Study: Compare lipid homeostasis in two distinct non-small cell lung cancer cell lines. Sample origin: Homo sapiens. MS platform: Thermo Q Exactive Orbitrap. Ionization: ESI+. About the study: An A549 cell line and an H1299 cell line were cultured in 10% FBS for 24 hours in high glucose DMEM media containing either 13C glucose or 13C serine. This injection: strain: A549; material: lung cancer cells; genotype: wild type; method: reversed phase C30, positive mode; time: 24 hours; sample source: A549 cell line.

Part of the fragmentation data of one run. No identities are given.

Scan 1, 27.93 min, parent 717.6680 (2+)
105.070 (100), 106.073 (7), 117.070 (14), 122.096 (21), 131.085 (19), 145.101 (13), 157.101 (6), 355.300 (13), 372.326 (23), 382.311 (27), 384.326 (91), 385.329 (28), 386.340 (36), 387.344 (33), 399.338 (17), 400.321 (18), 401.352 (36), 402.355 (9), 404.371 (8), 417.348 (28), 663.583 (8), 681.586 (6)

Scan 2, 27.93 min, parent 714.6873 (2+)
58.065 (6), 105.070 (74), 106.073 (8), 117.070 (4), 122.097 (11), 131.085 (7), 294.283 (3), 355.299 (4), 356.305 (3), 358.309 (3), 384.326 (23), 385.329 (16), 386.341 (100), 387.344 (7), 401.351 (7), 402.354 (6), 403.368 (13), 414.373 (29), 414.580 (3), 415.375 (34), 432.399 (3), 641.379 (3)

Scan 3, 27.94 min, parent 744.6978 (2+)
59.061 (9), 60.056 (5), 60.081 (16), 91.998 (4), 95.085 (3), 105.070 (46), 117.070 (7), 122.096 (6), 131.085 (11), 145.101 (5), 355.299 (7), 367.299 (4), 382.311 (4), 384.325 (77), 386.341 (100), 399.338 (5), 401.352 (33), 403.366 (21), 414.372 (3), 417.346 (3), 663.577 (3), 667.611 (7)

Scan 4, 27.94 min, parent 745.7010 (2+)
59.049 (4), 59.060 (4), 60.056 (4), 60.081 (12), 105.070 (39), 106.073 (3), 117.070 (12), 122.096 (6), 131.086 (18), 145.101 (8), 355.298 (13), 367.297 (4), 384.326 (100), 385.329 (29), 386.340 (38), 387.345 (41), 401.352 (55), 402.356 (14), 403.366 (10), 404.370 (8), 665.597 (17), 668.625 (5)

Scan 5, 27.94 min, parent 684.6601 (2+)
100.112 (33), 101.115 (12), 105.070 (53), 106.073 (8), 117.070 (24), 122.096 (10), 131.085 (34), 145.101 (14), 355.299 (13), 356.300 (16), 365.358 (9), 366.363 (11), 382.386 (33), 383.390 (37), 384.326 (80), 384.393 (16), 385.329 (100), 386.341 (18), 387.343 (6), 401.352 (20), 402.355 (32), 648.640 (38)

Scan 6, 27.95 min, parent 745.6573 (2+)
60.056 (5), 60.081 (12), 105.070 (39), 106.073 (7), 117.069 (9), 122.096 (7), 131.085 (11), 145.101 (6), 201.163 (4), 355.301 (15), 356.301 (5), 367.299 (5), 384.326 (100), 385.329 (35), 386.341 (38), 387.345 (42), 401.353 (55), 402.356 (14), 403.366 (10), 404.370 (10), 665.598 (13), 668.615 (9)

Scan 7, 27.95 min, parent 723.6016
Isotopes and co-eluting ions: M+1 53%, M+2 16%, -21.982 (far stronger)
59.049 (4), 59.061 (4), 61.043 (2), 68.995 (2), 93.013 (2), 102.953 (2), 190.151 (3), 495.266 (3), 723.600 (100)

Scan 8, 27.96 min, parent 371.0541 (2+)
55.055 (3), 57.070 (5), 71.085 (5), 84.081 (2), 91.057 (3), 101.060 (13), 111.044 (16), 116.968 (47), 118.984 (2), 129.055 (29), 134.979 (3), 147.065 (14), 159.015 (4), 184.856 (5), 192.897 (4), 195.036 (100), 199.189 (2), 268.264 (3), 268.949 (7), 310.996 (6), 325.328 (4), 329.006 (5)

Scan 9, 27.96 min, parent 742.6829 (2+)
58.065 (77), 67.989 (5), 74.096 (20), 77.487 (6), 102.634 (6), 105.070 (41), 118.881 (6), 120.832 (7), 122.096 (9), 143.660 (6), 144.130 (6), 196.174 (7), 275.346 (6), 301.042 (7), 315.826 (7), 355.302 (9), 384.325 (68), 386.342 (100), 401.354 (35), 403.368 (31), 410.379 (7), 723.611 (9)

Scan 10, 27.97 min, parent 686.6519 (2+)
95.086 (3), 105.070 (79), 106.073 (15), 117.070 (10), 118.073 (3), 122.096 (10), 131.085 (14), 132.089 (5), 143.085 (4), 145.101 (5), 173.132 (3), 355.298 (7), 356.303 (9), 384.326 (34), 385.329 (48), 386.341 (83), 387.344 (100), 401.351 (11), 402.356 (12), 403.368 (11), 404.371 (15), 668.613 (5)

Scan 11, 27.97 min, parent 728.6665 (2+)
64.193 (4), 100.112 (6), 105.070 (36), 110.364 (5), 117.070 (16), 122.096 (5), 131.085 (17), 145.100 (9), 174.310 (5), 345.936 (5), 355.300 (10), 367.298 (5), 382.310 (6), 384.326 (100), 386.341 (35), 387.343 (5), 401.352 (50), 403.367 (9), 436.579 (5), 462.613 (5), 647.628 (6), 665.598 (9)

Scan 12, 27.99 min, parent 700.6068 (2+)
55.018 (17), 57.070 (11), 89.005 (10), 95.085 (11), 105.070 (100), 106.073 (17), 117.070 (15), 122.096 (22), 131.085 (28), 143.016 (22), 382.309 (20), 383.310 (14), 384.327 (58), 385.329 (63), 386.341 (62), 399.335 (13), 400.338 (13), 401.357 (39), 402.356 (23), 417.343 (10), 418.346 (10), 664.583 (9)

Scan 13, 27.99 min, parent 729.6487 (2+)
91.992 (5), 95.085 (7), 105.070 (63), 117.070 (24), 122.096 (5), 131.085 (29), 145.101 (11), 187.148 (7), 201.164 (6), 215.178 (5), 355.298 (12), 383.329 (9), 384.325 (100), 385.329 (16), 386.341 (45), 387.348 (4), 401.352 (41), 402.355 (5), 403.367 (8), 412.356 (65), 429.384 (29), 693.627 (11)

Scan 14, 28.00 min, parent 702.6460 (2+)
95.085 (4), 105.070 (39), 106.073 (6), 117.070 (20), 118.073 (5), 122.096 (6), 131.085 (26), 132.089 (7), 143.085 (4), 145.101 (12), 173.133 (4), 201.163 (4), 355.299 (13), 356.302 (16), 358.310 (11), 367.299 (4), 368.303 (5), 384.326 (80), 385.329 (100), 401.352 (33), 402.355 (46), 666.601 (14)

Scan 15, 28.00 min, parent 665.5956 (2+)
55.055 (1), 57.070 (1), 81.070 (1), 83.086 (5), 95.086 (1), 97.101 (1), 100.112 (96), 105.070 (2), 117.070 (2), 117.138 (20), 131.085 (1), 184.771 (1), 252.182 (1), 265.253 (2), 294.279 (1), 316.722 (1), 364.357 (23), 366.373 (26), 381.383 (100), 383.399 (94), 384.326 (3), 647.644 (64)

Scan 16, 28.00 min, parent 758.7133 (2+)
58.065 (13), 74.096 (100), 86.429 (3), 105.070 (29), 117.070 (6), 122.096 (4), 131.086 (8), 145.101 (5), 215.291 (3), 319.513 (3), 355.299 (10), 367.297 (4), 384.326 (59), 386.342 (16), 401.353 (30), 401.402 (6), 403.366 (4), 412.355 (4), 414.372 (47), 431.398 (8), 725.936 (4), 777.492 (3)

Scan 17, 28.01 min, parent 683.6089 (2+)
100.112 (49), 101.115 (15), 105.070 (32), 117.070 (16), 117.138 (10), 122.096 (5), 131.085 (23), 143.086 (4), 145.101 (8), 159.117 (5), 355.300 (16), 364.357 (9), 365.361 (19), 366.363 (12), 367.299 (6), 381.384 (32), 382.387 (76), 383.390 (48), 384.325 (100), 386.337 (5), 401.352 (33), 647.635 (79)

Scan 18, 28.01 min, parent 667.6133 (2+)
100.112 (44), 101.115 (17), 105.070 (82), 117.070 (18), 117.139 (10), 122.096 (7), 131.085 (20), 145.102 (9), 355.298 (8), 365.359 (5), 367.375 (10), 381.385 (14), 382.386 (34), 383.393 (27), 384.326 (52), 384.402 (30), 385.406 (19), 386.291 (5), 386.341 (100), 401.354 (6), 403.367 (6), 649.650 (46)

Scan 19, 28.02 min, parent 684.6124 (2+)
100.112 (35), 101.115 (15), 105.070 (57), 106.073 (14), 117.070 (22), 131.086 (34), 145.101 (10), 355.299 (14), 356.303 (19), 365.360 (8), 381.383 (12), 382.387 (43), 383.391 (42), 384.326 (88), 384.393 (19), 385.329 (100), 386.340 (21), 387.344 (8), 401.355 (19), 402.357 (40), 648.638 (41), 666.597 (8)

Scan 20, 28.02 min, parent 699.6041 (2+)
95.086 (6), 105.000 (8), 105.070 (71), 117.070 (12), 122.097 (13), 131.085 (20), 143.086 (6), 145.101 (10), 187.148 (5), 335.270 (4), 353.283 (4), 355.298 (13), 365.280 (6), 382.310 (33), 384.326 (100), 399.336 (24), 400.312 (6), 400.362 (24), 401.352 (36), 417.345 (21), 663.580 (10), 681.581 (4)

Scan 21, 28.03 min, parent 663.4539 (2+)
51.553 (2), 57.070 (8), 59.049 (2), 60.197 (2), 71.781 (3), 71.793 (3), 76.563 (3), 100.112 (34), 117.139 (7), 327.077 (4), 364.356 (11), 381.383 (52), 383.140 (17), 439.203 (56), 450.205 (3), 495.266 (100), 551.328 (34), 607.391 (7), 645.631 (19)

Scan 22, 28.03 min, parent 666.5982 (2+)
55.055 (3), 83.086 (6), 97.101 (2), 100.112 (100), 101.115 (17), 105.070 (2), 117.139 (20), 118.142 (4), 215.007 (2), 272.226 (1), 355.941 (1), 364.357 (13), 365.360 (18), 366.372 (12), 367.376 (16), 381.383 (49), 382.387 (70), 383.399 (49), 384.324 (3), 384.402 (72), 385.329 (3), 648.647 (79)

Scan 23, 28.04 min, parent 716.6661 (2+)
60.081 (3), 105.070 (56), 117.070 (8), 122.096 (8), 131.085 (11), 145.101 (4), 183.526 (2), 187.147 (3), 201.164 (4), 355.302 (9), 358.310 (20), 367.296 (3), 375.336 (4), 384.326 (58), 386.341 (100), 387.344 (7), 388.348 (3), 401.352 (26), 403.368 (22), 593.369 (2), 667.610 (8), 697.560 (3)

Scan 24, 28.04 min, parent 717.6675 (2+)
105.070 (93), 106.073 (8), 117.070 (19), 122.096 (22), 131.085 (25), 145.101 (12), 355.300 (17), 359.313 (6), 372.326 (27), 382.309 (24), 384.326 (100), 385.329 (24), 386.341 (33), 387.343 (40), 399.336 (20), 400.319 (16), 401.351 (46), 402.356 (14), 404.369 (13), 417.347 (25), 663.579 (8), 681.589 (7)

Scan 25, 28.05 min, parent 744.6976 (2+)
59.061 (10), 60.056 (5), 60.081 (15), 105.070 (52), 117.070 (10), 122.096 (8), 131.085 (11), 143.085 (3), 145.101 (6), 159.116 (3), 187.148 (3), 355.299 (11), 367.296 (3), 382.310 (5), 384.325 (66), 386.341 (100), 399.337 (4), 400.359 (3), 401.352 (37), 403.367 (24), 417.344 (3), 667.618 (10)

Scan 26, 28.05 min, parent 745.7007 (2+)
59.061 (5), 60.056 (4), 60.081 (12), 105.070 (41), 106.073 (7), 117.070 (13), 122.096 (8), 131.085 (18), 145.101 (6), 159.117 (5), 201.164 (4), 355.299 (12), 384.326 (100), 385.329 (30), 386.340 (36), 387.344 (48), 401.353 (63), 402.356 (15), 403.367 (10), 404.371 (15), 665.599 (20), 668.615 (11)

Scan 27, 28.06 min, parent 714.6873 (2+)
58.065 (3), 81.070 (3), 105.070 (77), 106.073 (6), 117.070 (4), 120.081 (2), 122.096 (8), 131.085 (8), 356.304 (3), 358.310 (4), 384.324 (21), 385.329 (21), 386.291 (5), 386.341 (100), 387.346 (7), 401.352 (9), 402.356 (4), 403.368 (14), 414.372 (24), 415.376 (38), 431.398 (3), 696.626 (3)

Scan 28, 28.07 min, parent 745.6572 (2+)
59.049 (5), 60.056 (6), 60.081 (12), 105.070 (42), 106.073 (5), 117.070 (10), 122.097 (8), 131.085 (16), 143.085 (6), 145.102 (5), 355.300 (13), 367.299 (6), 384.325 (100), 385.329 (34), 386.340 (32), 387.345 (37), 401.353 (55), 402.356 (19), 403.368 (10), 404.371 (12), 665.599 (22), 668.610 (8)

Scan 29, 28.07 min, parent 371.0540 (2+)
57.070 (5), 71.086 (7), 83.049 (2), 84.081 (2), 101.060 (16), 111.044 (16), 116.968 (46), 129.055 (29), 134.979 (2), 147.065 (14), 152.989 (2), 184.855 (3), 192.897 (2), 195.036 (100), 198.185 (2), 268.263 (2), 268.950 (6), 310.997 (7), 325.328 (2), 329.007 (4), 329.156 (3), 371.052 (2)

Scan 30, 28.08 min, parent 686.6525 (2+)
81.070 (3), 95.086 (3), 105.070 (88), 106.073 (16), 117.070 (14), 118.073 (3), 122.096 (12), 131.085 (18), 132.089 (3), 145.101 (5), 355.299 (7), 356.302 (8), 367.298 (3), 384.326 (36), 385.329 (50), 386.341 (78), 387.345 (100), 401.352 (9), 402.355 (16), 403.367 (12), 404.372 (12), 668.615 (4)
